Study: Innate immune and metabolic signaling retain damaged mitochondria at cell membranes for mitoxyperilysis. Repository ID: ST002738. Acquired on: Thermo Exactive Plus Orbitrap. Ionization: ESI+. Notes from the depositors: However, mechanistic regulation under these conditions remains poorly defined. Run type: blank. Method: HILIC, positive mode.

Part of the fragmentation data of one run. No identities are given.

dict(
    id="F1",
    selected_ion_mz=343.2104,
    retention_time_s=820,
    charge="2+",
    peakList=[(57.070,16),(68.997,2),(111.008,6),(139.003,100),(157.013,100),(175.024,2)]
)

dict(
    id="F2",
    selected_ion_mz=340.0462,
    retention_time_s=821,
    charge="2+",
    peakList=[(54.293,10),(60.719,12),(63.081,11),(66.940,11),(71.037,100),(73.034,65),(84.525,12),(91.621,18),(91.623,23),(92.798,12),(92.855,14),(93.008,12),(128.044,14),(128.921,12),(131.807,15),(151.198,14),(153.683,13),(156.316,14),(177.629,13),(177.943,14),(179.041,20),(181.099,14),(188.812,18),(191.011,17),(205.020,14),(286.551,15),(297.675,16),(300.607,15),(309.614,13),(335.574,16),(358.359,17)]
)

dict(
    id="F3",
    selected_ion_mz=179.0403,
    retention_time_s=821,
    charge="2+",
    peakList=[(52.466,3),(59.049,5),(63.394,3),(65.095,4),(71.149,3),(71.803,3),(75.229,3),(76.600,3),(81.070,4),(91.130,3),(92.325,3),(94.035,3),(95.085,5),(96.896,20),(99.629,3),(109.101,4),(111.951,5),(114.907,7),(118.967,6),(119.085,8),(120.786,3),(123.117,3),(137.096,8),(137.923,86),(152.605,4),(155.933,100),(161.096,9),(164.040,6),(173.944,8),(183.175,4)]
)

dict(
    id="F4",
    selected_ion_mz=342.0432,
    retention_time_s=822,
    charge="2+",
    peakList=[(50.251,22),(51.500,19),(63.209,21),(65.703,19),(69.724,19),(71.037,31),(71.754,21),(73.034,100),(73.239,23),(74.009,21),(77.141,21),(79.481,23),(80.706,20),(83.345,28),(86.229,27),(91.621,74),(96.874,28),(98.790,23),(113.025,22),(119.662,22),(124.342,26),(129.288,25),(130.174,24),(150.498,26),(165.097,30),(196.242,28),(209.237,27),(229.407,29),(296.162,33),(297.726,31),(349.631,28)]
)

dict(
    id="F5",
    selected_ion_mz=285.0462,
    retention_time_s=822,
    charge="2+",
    peakList=[(50.657,15),(55.054,31),(57.070,42),(67.082,17),(69.070,93),(71.086,31),(72.434,17),(78.334,18),(79.241,15),(81.070,84),(83.086,34),(85.101,18),(93.070,23),(95.086,100),(97.101,33),(99.080,23),(99.904,16),(109.101,82),(111.117,23),(111.250,16),(123.117,37),(127.043,18),(131.953,18),(135.117,21),(136.278,17),(162.065,20),(165.644,18),(211.148,19),(214.569,19),(225.164,32),(225.221,38),(263.085,21),(298.695,22)]
)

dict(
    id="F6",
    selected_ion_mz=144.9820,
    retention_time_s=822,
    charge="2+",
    peakList=[(57.070,5),(62.929,13),(89.060,5),(103.955,4),(121.966,100),(144.982,3)]
)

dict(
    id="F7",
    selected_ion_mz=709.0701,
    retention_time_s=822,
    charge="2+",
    peakList=[(71.037,12),(88.064,8),(91.622,4),(177.044,100),(179.041,25),(283.049,15),(285.047,7),(336.051,4)]
)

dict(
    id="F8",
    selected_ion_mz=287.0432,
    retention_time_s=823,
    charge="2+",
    peakList=[(52.593,17),(55.048,14),(57.070,23),(63.873,16),(64.302,15),(64.700,15),(68.345,14),(69.070,20),(69.240,17),(69.599,18),(71.568,13),(76.077,15),(77.903,15),(101.067,18),(109.029,17),(109.709,18),(113.060,100),(125.144,19),(129.018,34),(142.536,19),(145.101,18),(149.759,17),(157.101,30),(161.096,28),(171.117,31),(173.097,19),(223.438,18),(297.621,21)]
)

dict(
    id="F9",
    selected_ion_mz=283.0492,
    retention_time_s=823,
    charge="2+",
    peakList=[(50.427,20),(50.506,19),(52.176,21),(52.584,18),(55.054,24),(57.070,53),(69.070,50),(71.037,27),(71.086,28),(75.158,20),(79.424,27),(81.070,61),(83.085,54),(89.060,60),(93.070,29),(95.085,35),(107.085,31),(108.702,25),(109.101,57),(110.985,26),(111.038,23),(114.260,23),(121.575,25),(123.117,100),(133.086,33),(138.006,25),(145.300,23),(146.886,25),(149.389,25),(218.883,30),(219.597,30),(254.771,26)]
)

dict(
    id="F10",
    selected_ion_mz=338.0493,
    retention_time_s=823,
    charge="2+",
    peakList=[(51.488,10),(55.249,11),(56.998,9),(62.902,10),(69.290,10),(69.919,10),(71.037,100),(71.473,12),(73.034,24),(73.967,12),(74.138,10),(80.315,12),(82.061,12),(96.995,14),(113.609,11),(127.671,12),(154.086,17),(160.200,12),(166.269,12),(178.351,13),(182.081,16),(183.085,15),(215.658,12),(256.440,15),(317.523,13)]
)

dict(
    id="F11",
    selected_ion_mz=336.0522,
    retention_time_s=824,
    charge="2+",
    peakList=[(50.466,17),(53.129,20),(53.897,19),(56.399,23),(57.516,21),(57.913,20),(67.527,23),(68.042,24),(71.037,100),(81.944,26),(83.299,27),(87.723,28),(89.376,22),(89.568,21),(90.136,25),(91.622,46),(94.901,27),(96.136,21),(96.830,24),(107.425,24),(115.381,20),(116.133,27),(119.808,24),(121.886,25),(126.032,25),(126.496,25),(177.044,34),(192.403,28),(201.655,30),(202.063,27),(257.240,27),(332.719,28),(358.357,31)]
)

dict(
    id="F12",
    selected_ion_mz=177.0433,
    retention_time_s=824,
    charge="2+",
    peakList=[(94.899,8),(94.901,6),(116.972,7),(118.967,6),(135.926,54),(149.024,2),(153.937,100),(159.081,4),(171.948,9)]
)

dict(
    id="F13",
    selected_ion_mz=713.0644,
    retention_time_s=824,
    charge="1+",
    peakList=[(71.037,16),(73.034,4),(88.064,8),(90.061,3),(177.044,97),(179.041,100),(181.038,21),(230.047,3),(283.049,7),(285.047,18),(287.044,13),(338.049,8),(340.046,7)]
)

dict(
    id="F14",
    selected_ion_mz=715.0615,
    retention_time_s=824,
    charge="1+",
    peakList=[(71.037,13),(73.034,6),(88.064,7),(90.061,6),(177.044,61),(179.041,100),(181.038,37),(283.049,2),(285.046,15),(287.044,14),(289.042,5),(338.050,2),(340.047,5)]
)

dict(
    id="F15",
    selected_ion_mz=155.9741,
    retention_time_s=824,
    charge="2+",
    peakList=[(70.958,28),(72.937,7),(88.968,10),(90.948,5),(97.076,3),(111.984,33),(113.964,2),(129.995,11),(132.958,80),(150.969,100),(155.974,9),(168.979,4),(173.985,6)]
)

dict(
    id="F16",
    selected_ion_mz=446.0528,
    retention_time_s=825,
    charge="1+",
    peakList=[(71.037,32),(73.034,10),(88.064,8),(90.061,6),(177.044,72),(179.041,100),(181.037,19)]
)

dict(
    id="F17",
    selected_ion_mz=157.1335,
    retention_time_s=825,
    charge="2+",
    peakList=[(59.061,4),(68.997,3),(74.931,5),(81.070,31),(83.060,2),(84.044,4),(91.622,2),(98.096,35),(101.071,10),(111.008,12),(115.964,4),(132.958,1),(133.975,2),(139.003,7),(140.107,31),(150.969,2),(151.972,1),(157.134,100),(174.973,4)]
)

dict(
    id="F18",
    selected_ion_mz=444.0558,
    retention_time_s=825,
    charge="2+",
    peakList=[(71.037,35),(73.034,3),(88.064,4),(177.044,100),(179.041,68),(389.080,2),(396.357,2)]
)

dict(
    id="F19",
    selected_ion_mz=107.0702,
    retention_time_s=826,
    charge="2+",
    peakList=[(52.250,2),(55.187,2),(56.732,2),(63.044,5),(76.690,2),(89.060,100),(100.401,3),(107.070,3)]
)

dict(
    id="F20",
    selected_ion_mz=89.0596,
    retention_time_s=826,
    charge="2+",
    peakList=[(50.296,3),(52.873,2),(53.617,2),(54.049,2),(57.761,2),(58.029,3),(58.279,2),(62.889,2),(64.012,3),(72.044,11),(72.937,17),(74.998,6),(83.580,3),(86.508,3),(87.004,20),(89.060,100),(90.948,5),(93.594,3),(97.723,3),(106.096,3),(108.958,6)]
)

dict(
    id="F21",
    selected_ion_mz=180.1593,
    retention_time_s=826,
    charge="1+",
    peakList=[(68.043,66),(89.060,65),(91.861,56),(95.022,63),(107.070,100),(113.892,70),(144.955,62),(161.893,80)]
)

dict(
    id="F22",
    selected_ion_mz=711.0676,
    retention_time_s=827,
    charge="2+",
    peakList=[(71.037,14),(88.064,8),(177.044,100),(179.041,59),(181.038,6),(283.049,12),(285.047,14),(287.044,3),(336.053,5),(338.050,6),(340.047,2)]
)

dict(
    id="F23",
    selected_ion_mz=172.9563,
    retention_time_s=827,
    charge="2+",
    peakList=[(59.049,2),(74.060,2),(90.903,38),(108.914,10),(131.930,58),(149.940,100),(167.951,7)]
)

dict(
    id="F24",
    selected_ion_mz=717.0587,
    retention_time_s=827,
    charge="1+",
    peakList=[(71.037,13),(73.034,8),(88.064,7),(177.044,42),(179.041,100),(181.038,59),(183.035,3),(285.047,9),(287.044,20),(340.046,3),(604.071,2),(699.268,2)]
)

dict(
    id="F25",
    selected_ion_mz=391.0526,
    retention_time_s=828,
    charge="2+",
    peakList=[(57.070,8),(71.037,9),(71.086,16),(149.023,100),(175.688,2),(177.044,11),(179.041,9),(331.944,2),(348.262,2)]
)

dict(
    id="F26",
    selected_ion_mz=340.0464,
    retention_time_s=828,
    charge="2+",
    peakList=[(56.677,12),(61.466,13),(61.549,12),(69.588,13),(71.037,100),(73.034,69),(77.035,14),(85.426,14),(86.834,14),(88.126,13),(91.979,14),(94.667,16),(112.359,15),(131.877,16),(162.677,15),(179.040,16),(203.212,18),(251.345,18),(300.918,18)]
)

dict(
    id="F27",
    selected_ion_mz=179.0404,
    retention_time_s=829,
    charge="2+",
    peakList=[(56.430,2),(57.765,2),(59.049,4),(59.057,3),(62.803,3),(65.561,3),(70.596,3),(72.313,3),(80.281,3),(85.942,3),(95.085,4),(96.896,18),(102.811,3),(104.102,3),(105.450,3),(109.661,3),(114.907,5),(118.967,5),(119.085,5),(123.405,4),(133.101,5),(135.093,3),(136.021,5),(137.923,54),(155.933,100),(159.010,3),(161.096,7),(164.040,6),(173.945,11),(177.396,3),(193.255,3),(198.659,3)]
)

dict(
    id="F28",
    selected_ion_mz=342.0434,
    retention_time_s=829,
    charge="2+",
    peakList=[(51.375,19),(52.072,21),(58.726,21),(62.579,23),(63.957,19),(69.523,21),(71.037,26),(73.034,100),(73.688,21),(74.206,22),(78.275,22),(80.634,20),(91.621,42),(103.512,22),(104.540,21),(105.477,22),(108.318,20),(108.541,22),(113.835,27),(116.716,23),(118.782,21),(119.567,22),(127.581,23),(132.381,27),(139.042,23),(183.715,23),(211.062,31),(214.886,29),(226.525,27),(289.613,26),(356.348,30)]
)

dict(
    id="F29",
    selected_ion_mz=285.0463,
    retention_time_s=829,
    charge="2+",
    peakList=[(55.055,20),(57.070,82),(58.065,33),(67.054,17),(69.070,36),(71.037,40),(71.049,20),(73.034,21),(81.070,100),(83.086,30),(85.997,18),(93.070,23),(94.735,17),(95.086,100),(97.101,70),(97.729,17),(106.976,16),(109.101,41),(113.096,31),(123.117,76),(133.101,25),(135.117,20),(137.096,31),(140.143,29),(143.086,21),(156.005,18),(176.679,16),(181.513,22),(182.750,16),(210.966,18),(211.147,20),(214.281,19),(217.195,34),(223.595,20),(225.222,29),(267.210,20)]
)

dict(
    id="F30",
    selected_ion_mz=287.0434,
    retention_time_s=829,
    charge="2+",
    peakList=[(50.855,18),(51.635,20),(57.070,27),(62.345,19),(66.650,18),(70.038,19),(71.839,20),(74.931,22),(80.314,22),(80.461,23),(87.090,22),(91.622,28),(92.935,24),(99.598,21),(101.470,23),(102.202,22),(113.060,100),(127.544,26),(129.018,56),(143.086,26),(143.286,28),(157.101,37),(174.975,27),(181.653,26),(183.770,28),(185.133,24),(192.522,27),(224.162,24),(265.975,25),(269.189,28)]
)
